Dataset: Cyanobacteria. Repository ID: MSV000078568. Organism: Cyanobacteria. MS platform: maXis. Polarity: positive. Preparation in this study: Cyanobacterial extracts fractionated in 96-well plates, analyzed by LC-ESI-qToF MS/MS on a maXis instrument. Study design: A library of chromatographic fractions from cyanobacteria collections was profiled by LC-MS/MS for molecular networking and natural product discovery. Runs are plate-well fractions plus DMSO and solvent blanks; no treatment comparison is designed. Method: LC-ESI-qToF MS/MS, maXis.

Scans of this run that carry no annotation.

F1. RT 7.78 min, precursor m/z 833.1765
359.2477	2
424.0724	18
425.0749	7
426.0708	65
426.1737	4
427.0742	21
428.0685	100
429.0721	21
430.0672	20
431.0686	4

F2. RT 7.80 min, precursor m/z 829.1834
424.0742	52
425.0774	13
426.0698	100
427.0718	16
428.0683	36
429.0732	9
430.0643	9

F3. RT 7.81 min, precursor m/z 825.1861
149.1051	4
159.1241	5
185.1309	4
188.8617	4
191.0395	4
203.0727	6
220.9381	4
226.9491	4
233.0318	5
275.2001	5
283.8773	4
287.1727	4
288.9204	4
323.7098	4
346.8821	5
350.8854	5
362.1766	4
376.3134	4
392.1027	4
413.6989	8
417.2320	4
418.8853	5
420.2944	4
423.2533	5
424.0726	91
425.0770	22
425.2811	4
426.0699	100
427.0701	15
428.0649	29
429.0717	8
437.3545	4
516.2789	4
580.8184	4
780.7250	4
823.5566	5

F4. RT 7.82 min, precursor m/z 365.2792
103.0765	61
105.0334	48
108.0570	63
125.0597	53
150.0277	58
158.9621	100
173.1181	54
188.0915	73
189.0863	52
193.1220	49
234.1636	53
234.1910	52
237.0379	49
240.1949	53
240.2320	60
245.0958	57
255.1256	51
259.1111	66
262.1181	53
286.3097	73
287.3124	52
296.0869	53
300.9106	48
307.1774	78
308.6790	64
322.1867	55
325.2122	83
329.7931	52
333.2436	52
341.1650	49
345.2351	60
348.7419	51
349.3442	57
359.1385	54
362.2572	51
363.2486	81

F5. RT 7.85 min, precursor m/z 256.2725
111.1194	91
133.9933	80
143.9791	75
149.1053	80
149.1321	80
158.9588	55
159.1445	70
160.9925	56
161.1289	75
163.0544	63
178.9851	64
180.1825	63
184.0712	66
191.1388	56
191.1938	78
193.1359	69
195.1101	80
204.1009	73
208.2097	64
214.9949	78
215.1503	52
217.1215	70
220.1228	55
220.2291	77
223.1180	84
233.0534	61
234.0236	70
235.1605	67
236.9062	58
240.2675	100
241.0459	66
254.1856	56

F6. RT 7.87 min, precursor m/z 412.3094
111.0794	6
155.1032	11
160.0820	7
173.0812	6
191.0009	7
193.0139	6
203.1095	7
211.1602	8
215.1405	7
226.8547	6
227.1516	6
254.9949	6
261.1425	7
263.2370	6
267.1753	7
284.1724	6
286.3268	6
299.1967	6
309.1994	6
313.2229	6
325.1877	7
343.1289	6
344.2592	6
365.1937	7
369.9054	7
374.2469	7
376.3181	100
377.3224	35
377.9248	8
386.3195	7
393.3140	8
394.3147	7
395.3066	10
409.3019	16
410.0507	6
410.3052	9

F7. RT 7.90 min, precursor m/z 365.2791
107.0868	62
110.0644	60
132.1016	55
135.1172	47
167.1479	51
195.0958	43
234.1569	44
237.1417	48
249.1435	47
261.0073	49
263.1529	53
275.1568	77
284.3568	55
290.2224	46
291.1902	68
293.1249	53
295.2138	48
299.1929	100
299.3208	49
313.1665	49
318.2299	46
325.2743	30
327.2296	43
345.2336	33
347.2527	45
362.6879	46
363.2436	45
363.2983	51

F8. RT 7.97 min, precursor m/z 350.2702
95.0890	32
109.1020	34
111.0772	33
112.1242	41
120.0935	36
128.1112	35
142.0701	38
142.1602	27
153.1292	34
156.1756	26
188.1485	26
209.1378	32
212.0806	29
223.0402	34
239.2393	35
245.2219	59
251.1452	26
255.1632	29
274.2598	32
277.2240	33
280.2601	100
281.2611	26
295.1043	29
295.1830	26
296.1993	28
313.2052	35
313.2615	30
325.3336	32
331.2831	37
333.1729	28
333.2789	29
335.2939	29
336.2968	27
339.1860	34
347.2637	37

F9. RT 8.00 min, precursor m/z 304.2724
91.0518	43
107.0827	53
115.0724	47
125.1330	38
135.1148	52
140.0070	36
149.1343	45
164.9401	59
165.1625	41
169.0650	37
173.0948	60
179.0114	48
180.1154	39
181.1291	41
196.0867	52
203.8350	46
210.9347	35
224.2069	37
228.9728	43
253.1457	72
257.2307	43
259.2436	100
260.2429	44
264.1581	41
281.9192	44
283.1569	40
287.2435	43
288.2157	36
289.2674	51
294.7389	40
296.1173	45
302.1336	39
302.2458	57
302.7357	45

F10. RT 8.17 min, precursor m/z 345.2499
129.0634	72
183.1081	72
193.1103	60
195.1790	66
199.0514	61
203.1178	55
213.1475	66
215.1053	55
218.1984	82
232.8979	64
259.1329	64
265.1548	52
265.2002	72
265.2423	61
268.1085	54
270.2439	88
276.2671	55
283.2570	100
285.1928	76
290.0324	75
305.2480	61
313.1487	70
324.2001	61
327.2248	45
328.8533	52
339.2115	52
343.1335	72
343.2451	73

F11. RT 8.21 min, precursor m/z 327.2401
95.0861	28
147.1215	23
151.1462	29
175.1003	23
177.1603	23
188.9847	24
197.0771	24
199.1302	27
213.8900	27
214.0618	27
215.1433	28
217.1592	31
224.0191	24
227.1995	28
240.2778	26
268.1791	24
269.1688	32
272.2630	24
280.1609	24
285.1627	23
285.2779	30
286.2863	55
287.3108	25
289.1927	31
293.0636	23
306.1906	33
307.0792	22
308.1856	27
313.2690	27
320.0750	26
322.1468	24
325.1586	24
325.2151	100
325.2698	99

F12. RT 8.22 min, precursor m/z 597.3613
145.1105	77
157.1013	71
169.0934	71
170.1119	91
173.1335	79
175.0687	79
197.1469	70
205.0654	79
211.1283	64
252.1017	73
254.2105	79
257.0039	66
283.2705	100
314.2803	62
323.1584	79
387.2940	77
389.2316	61
393.3223	70
395.3245	77
408.2202	71
458.9305	96
467.5396	71
475.3084	68
495.2762	70
506.2130	64
530.3177	80
558.7494	73
569.4643	96
576.4188	80
595.2549	79
595.3306	79
595.3828	46
595.4041	52
595.8538	79

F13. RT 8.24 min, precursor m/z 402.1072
62.0570	79
101.0078	98
137.0208	75
141.0260	95
145.0842	77
145.1010	91
159.1517	91
175.1109	95
190.1740	77
196.0476	77
204.0920	72
214.9246	68
231.1763	82
239.1379	79
241.1857	90
279.1559	81
284.2495	79
291.1420	67
293.2750	65
297.2176	63
306.3056	68
319.1999	90
322.2506	68
325.2835	93
327.2191	86
332.1640	100
335.1854	63
344.2038	63
345.1903	68
352.2629	74
375.8733	79
399.3054	56
400.2224	63
400.3140	72

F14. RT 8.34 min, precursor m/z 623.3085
197.1192	30
207.1713	39
291.1830	33
308.2035	32
343.2890	32
363.3708	33
366.9111	35
369.3021	71
416.2247	40
477.2295	37
478.2369	44
484.2491	35
485.2458	51
486.2085	36
494.2630	31
499.2179	41
500.2123	45
504.2538	42
515.2362	59
516.2463	49
532.2243	34
532.2562	50
533.2520	33
535.1918	33
535.2414	45
549.2530	81
550.2576	100
551.2573	39
552.2592	52
559.2274	81
605.2803	81
606.2775	46
613.3375	31
620.4163	76
621.3476	42
621.4042	33

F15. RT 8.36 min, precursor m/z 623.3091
173.0836	19
233.0407	19
303.1998	22
418.8754	20
460.2227	27
476.2126	41
476.2524	26
476.2979	20
477.2276	42
478.2252	35
485.2339	37
486.2314	37
489.2168	19
499.2102	24
499.2521	19
503.2341	39
504.2105	22
504.2549	37
515.2351	26
516.2435	24
517.2156	23
521.2430	63
522.2429	22
531.2391	74
532.2495	34
533.2476	77
534.2442	22
549.2416	36
550.2567	47
551.2615	100
552.2736	58
559.2314	67
560.2366	28
605.2787	80
621.4271	59
621.4714	22

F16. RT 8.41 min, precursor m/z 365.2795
121.0988	7
123.0381	11
137.0650	8
142.0203	6
149.0905	6
158.9669	8
165.1547	6
192.1439	7
193.1217	10
205.1167	6
205.1423	6
207.1338	7
214.1054	7
222.1567	8
226.9480	15
241.1176	7
242.8822	7
261.1455	7
261.2260	7
263.1611	100
264.1655	25
268.1577	6
282.2934	7
286.3020	12
291.1937	6
292.1819	6
310.1767	7
330.1070	6
343.2849	7
347.2521	19
347.3389	7
348.2615	13
354.1695	7
363.1786	11
363.2446	9
363.2843	11

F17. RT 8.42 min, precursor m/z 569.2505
105.0761	50
111.0500	45
136.0719	67
147.1167	55
169.1012	66
190.0943	48
195.8887	49
208.2121	57
223.0640	52
226.9518	100
229.2016	70
233.1623	44
241.1887	43
257.1188	61
259.1747	60
263.1280	51
283.1734	59
344.3661	68
361.0411	48
362.9266	56
372.3013	57
389.3057	56
403.2377	43
411.2091	45
411.2817	45
430.9313	43
439.3082	65
454.1809	43
456.2487	52
468.9779	46
480.8038	51
493.3294	44
494.5589	43
508.2747	63
520.3698	51
559.3234	63

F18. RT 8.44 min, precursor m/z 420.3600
131.0861	9
136.0773	9
159.0843	9
164.1021	11
165.1142	10
167.1097	10
169.1016	10
179.1343	9
188.0180	9
192.1389	9
199.1139	9
208.1265	11
212.0754	10
221.7498	10
227.7974	9
232.0794	9
249.2055	20
250.2074	17
251.1995	9
262.2215	9
264.1991	15
274.2177	9
278.2142	9
279.2209	10
289.2018	18
290.2092	100
291.2123	25
309.1150	9
313.2061	10
333.2792	9
350.8861	14
351.3485	10
367.1633	9
371.6843	9
402.3351	17
417.3304	14

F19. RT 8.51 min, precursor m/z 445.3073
98.9505	52
107.0849	47
116.0502	46
147.1145	53
171.1208	46
173.0971	45
186.9279	51
218.8667	47
239.2367	46
276.1255	47
287.1089	48
288.1416	100
290.1547	51
294.1006	49
295.1629	50
306.8914	45
336.0164	52
343.0643	54
345.2166	48
357.7030	62
365.2728	60
385.1787	51
386.4217	47
397.2862	52
402.8708	48
405.0346	61
410.3506	47
416.2899	54
421.2255	48
422.1654	62
427.3224	48
442.3507	52
442.3884	60
443.1966	50
443.2760	55
443.3402	79

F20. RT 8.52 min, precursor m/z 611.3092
139.1114	23
195.1127	19
260.0954	18
263.1178	18
268.1483	18
286.1722	18
304.1573	19
305.2133	23
307.2924	27
311.1382	24
315.1881	27
323.1912	20
332.1281	18
357.2628	19
370.2428	26
375.2066	19
451.2142	20
465.2083	20
465.2446	19
476.2337	22
480.2529	26
504.2424	23
508.2876	19
523.2390	21
528.7067	20
533.2510	21
535.2605	18
540.3330	21
567.2979	100
568.3050	42
569.3060	26
575.4073	21
576.3911	21
582.2971	25
591.3553	19
609.3737	26

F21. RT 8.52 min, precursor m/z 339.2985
111.1181	100
123.1199	82
132.9862	69
189.1574	67
203.1438	65
275.0915	85
277.2245	87
286.3170	69
305.2377	91

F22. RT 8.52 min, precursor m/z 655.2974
113.0598	8
125.1554	9
155.1108	11
163.1103	7
188.0342	6
197.1249	6
199.1193	6
201.0531	8
219.1141	8
230.1218	9
235.7711	7
244.8217	6
254.1411	7
302.8642	7
322.1795	8
335.2909	7
339.2379	7
339.2874	100
339.3735	8
340.2897	41
341.2957	13
351.2325	7
362.1997	7
433.9779	6
468.1559	7
522.2518	6
523.3027	7
540.2729	8
553.2460	6
559.2208	7
567.2733	6
568.2691	6
606.9671	8
638.2780	6
651.3813	8
653.4222	10

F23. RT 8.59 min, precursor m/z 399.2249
98.9783	21
101.0040	21
121.1013	25
128.9598	26
130.9995	22
143.9743	22
147.0808	22
165.0886	25
171.1365	25
197.0943	20
207.1687	21
244.0876	25
245.1302	30
253.1746	22
271.1254	23
271.2106	21
273.0786	20
278.9105	25
296.7688	21
307.2543	25
325.0867	22
345.7716	23
350.8785	21
355.2455	34
355.7487	21
359.7612	25
362.1242	21
368.3080	23
373.2628	100
374.3054	28
378.3512	21
391.3038	23
396.3390	22
396.3997	20
397.2814	22
397.3248	20

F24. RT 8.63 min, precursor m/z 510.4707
161.0961	9
170.1227	10
196.0563	8
199.1138	9
231.1465	10
244.1684	9
264.2328	14
286.2903	10
288.1519	9
300.6830	11
301.2940	9
304.9806	9
311.1630	9
319.9866	9
338.2623	8
339.2858	9
349.8690	9
355.1522	10
356.2762	11
368.2659	13
383.2364	9
387.1186	9
400.4262	8
401.2390	8
429.2649	9
463.3246	9
467.4072	9
468.3677	9
469.3507	10
479.3268	9
485.3099	11
487.8120	9
508.3147	14
508.3778	11
508.5816	100
508.8727	9

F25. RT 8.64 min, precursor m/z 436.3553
141.0546	23
145.1035	23
189.1629	17
203.1041	18
204.9917	19
209.0950	19
216.9309	19
223.1803	19
240.0099	19
242.2148	19
243.2145	17
247.1219	32
258.0742	17
258.1030	17
261.8057	21
267.1195	18
270.2426	100
271.2458	38
287.8174	19
291.2442	19
303.1447	22
310.1526	21
339.2859	22
340.2834	21
346.2675	23
358.3130	17
367.0332	17
387.3259	19
397.1738	21
401.2188	19
407.2766	26
407.3488	17
417.1511	23
423.3684	23
433.3217	22
434.2871	29

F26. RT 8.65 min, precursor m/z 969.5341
167.1044	29
223.0970	30
226.9490	22
241.1107	25
242.9384	29
251.1267	26
268.9604	28
270.1562	23
288.1383	24
316.6773	29
323.1436	23
338.7506	29
351.1736	25
417.6512	24
424.2164	27
424.8930	59
441.2074	40
442.2117	25
443.2092	23
448.0992	26
451.2207	26
486.8804	29
501.2917	30
518.1622	27
540.3937	24
541.2653	38
551.2846	100
553.2928	33
595.6022	23
651.3224	37
652.3348	24
751.3919	35
752.3727	26
879.3492	23
898.5005	28
899.4970	23

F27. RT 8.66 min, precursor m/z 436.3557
148.0258	9
151.0408	9
153.0948	8
171.0790	10
182.1644	9
203.1862	9
203.8647	10
214.1792	38
215.1836	15
219.1375	9
236.1622	9
253.1077	10
253.1457	11
269.2169	10
270.2438	100
271.2429	29
273.2624	13
294.2471	13
313.1209	9
335.2469	10
339.2839	11
341.3264	10
349.6713	9
358.7083	13
360.2931	10
377.0125	9
393.3253	9
394.0953	9
398.1868	10
417.1914	11
417.2321	10
417.3215	10
433.3604	11
434.2940	15
434.3221	19
434.4627	9

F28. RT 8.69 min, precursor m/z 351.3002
93.0681	38
125.9557	43
139.9881	33
150.0786	35
152.1188	45
156.0787	47
158.9961	32
160.1323	31
165.0908	47
179.1791	42
182.9629	33
207.1453	32
214.1987	34
215.1434	38
220.9292	39
226.9536	37
233.1654	50
252.2692	32
255.2237	37
272.9202	30
275.2693	30
280.8308	35
287.1561	40
290.2903	38
292.1683	33
293.2817	39
297.1831	32
310.1732	33
313.2863	38
316.1423	38
329.6805	38
333.2384	33
333.2785	37
349.1279	41
349.1809	100
349.6971	32

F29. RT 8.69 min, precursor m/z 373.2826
123.0822	64
134.0898	59
159.1140	78
238.9901	61
295.1591	49
349.7157	47
355.2152	55
370.2078	62
371.0966	47
371.1655	100
371.2022	69
371.2555	51

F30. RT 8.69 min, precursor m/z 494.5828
47.9388	56
92.9798	53
171.0060	71
184.0628	66
193.0913	59
204.1033	48
210.1809	52
226.9497	56
229.0420	70
239.0917	58
248.0077	53
259.1844	63
260.2138	59
273.1043	62
288.9195	36
311.9914	81
344.2701	67
362.9305	53
376.2205	60
401.1584	56
435.2966	60
474.3934	58
475.0395	82
490.2843	58
491.4168	97
492.2780	58
492.4113	100
